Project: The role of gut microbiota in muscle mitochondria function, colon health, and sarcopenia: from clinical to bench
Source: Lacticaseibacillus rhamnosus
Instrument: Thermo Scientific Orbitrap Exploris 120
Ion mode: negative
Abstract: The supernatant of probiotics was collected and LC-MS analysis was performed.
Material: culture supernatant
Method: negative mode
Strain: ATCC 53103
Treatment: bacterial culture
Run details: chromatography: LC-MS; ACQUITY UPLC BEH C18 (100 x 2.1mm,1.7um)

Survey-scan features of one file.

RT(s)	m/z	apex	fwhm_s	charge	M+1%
249	475.2	4.4e5	3	1	25
249	336.1	3.6e5	4	-	-
249	502.2	3.0e5	3	-	-
249	623.8	2.9e5	6	-	-
249	377.1	2.8e5	5	-	-
249	624.3	2.3e5	5	-	-
249	426.6	2.3e5	3	-	-
249	473.1	2.0e5	8	-	-
249	331.1	1.8e5	11	-	-
249	550.2	1.6e5	5	-	-
249	441.2	1.3e5	3	-	-
249	842.9	1.3e5	5	1	61
249	843.4	1.1e5	5	-	-
249	517.1	1.1e5	3	-	-
249	457.2	1.0e5	5	-	-
249	314.1	1.0e5	2	-	-
249	791.4	9.9e4	3	-	-
249	759.8	9.5e4	3	-	-
249	790.9	8.5e4	4	-	-
249	325.1	7.9e4	4	-	-
249	438.7	7.7e4	4	-	-
249	761.3	7.5e4	3	-	-
249	380.1	7.4e4	5	-	-
249	867.4	7.1e4	5	-	-
249	788.4	6.7e4	7	-	-
249	168.0	5.8e4	5	-	-
249	833.4	5.7e4	13	-	-
249	92.0	5.4e4	6	-	-
249	490.7	5.1e4	5	-	-
249	506.7	3.8e4	5	-	-
250	171.0	1.3e6	4	-	-
250	352.1	1.0e6	3	-	-
250	436.2	6.4e5	3	1	16
250	409.1	5.5e5	3	-	-
250	209.0	5.2e5	5	-	-
250	628.3	3.0e5	3	-	-
250	237.0	2.6e5	11	-	-
250	657.3	2.5e5	4	1	32
250	710.8	2.2e5	3	1	42
250	770.9	1.7e5	7	-	-
250	657.8	1.6e5	3	-	-
250	759.3	1.6e5	3	-	-
250	711.3	1.4e5	3	-	-
250	771.4	1.2e5	7	-	-
250	794.8	1.2e5	4	-	-
250	576.3	8.5e4	3	-	-
250	465.2	7.8e4	5	-	-
250	519.7	6.8e4	5	-	-
250	699.3	6.5e4	3	-	-
250	441.7	6.5e4	5	-	-
250	629.8	5.4e4	4	-	-
250	284.2	5.3e4	3	-	-
250	267.1	5.3e4	11	-	-
250	757.3	4.9e4	7	-	-
250	621.3	4.5e4	4	-	-
250	510.2	4.4e4	4	-	-
250	819.4	4.3e4	4	-	-
250	464.2	3.9e4	7	-	-
250	684.3	3.5e4	5	-	-
250	642.3	1.4e6	3	1	30
250	419.1	7.2e5	3	-	-
250	349.1	5.8e5	3	-	-
250	541.2	5.5e5	3	-	-
250	374.1	4.5e5	3	-	-
250	176.1	2.9e5	13	-	-
250	370.2	2.8e5	3	-	-
250	585.2	2.5e5	3	-	-
250	799.4	2.3e5	6	-	-
250	399.2	2.3e5	3	-	-
250	461.2	2.2e5	5	-	-
250	165.0	1.8e5	12	-	-
250	652.3	1.4e5	3	-	-
250	536.2	1.2e5	4	1	44
250	532.2	1.2e5	3	-	-
250	580.2	1.1e5	5	-	-
250	691.3	1.1e5	3	-	-
250	399.7	9.2e4	4	-	-
250	473.7	6.6e4	5	-	-
250	461.7	5.6e4	4	-	-
250	484.2	4.9e4	4	-	-
250	992.4	4.7e4	3	-	-
250	240.1	4.7e4	5	-	-
250	463.2	4.4e4	3	-	-
250	726.3	4.4e4	3	-	-
251	262.1	1.4e6	3	-	-
251	141.0	1.0e6	17	-	-
251	182.0	7.7e5	3	1	10
251	244.0	7.4e5	3	-	-
251	345.1	7.0e5	3	-	-
251	333.1	6.9e5	5	1	14
251	398.2	4.6e5	3	-	-
251	539.3	3.0e5	3	1	18
251	447.2	2.8e5	3	-	-
251	418.2	2.8e5	5	-	-
251	434.1	1.8e5	3	-	-
251	644.8	1.6e5	3	-	-
251	528.2	1.6e5	3	-	-
251	572.8	1.5e5	2	-	-
251	505.7	1.5e5	3	-	-
251	539.8	1.4e5	3	-	-
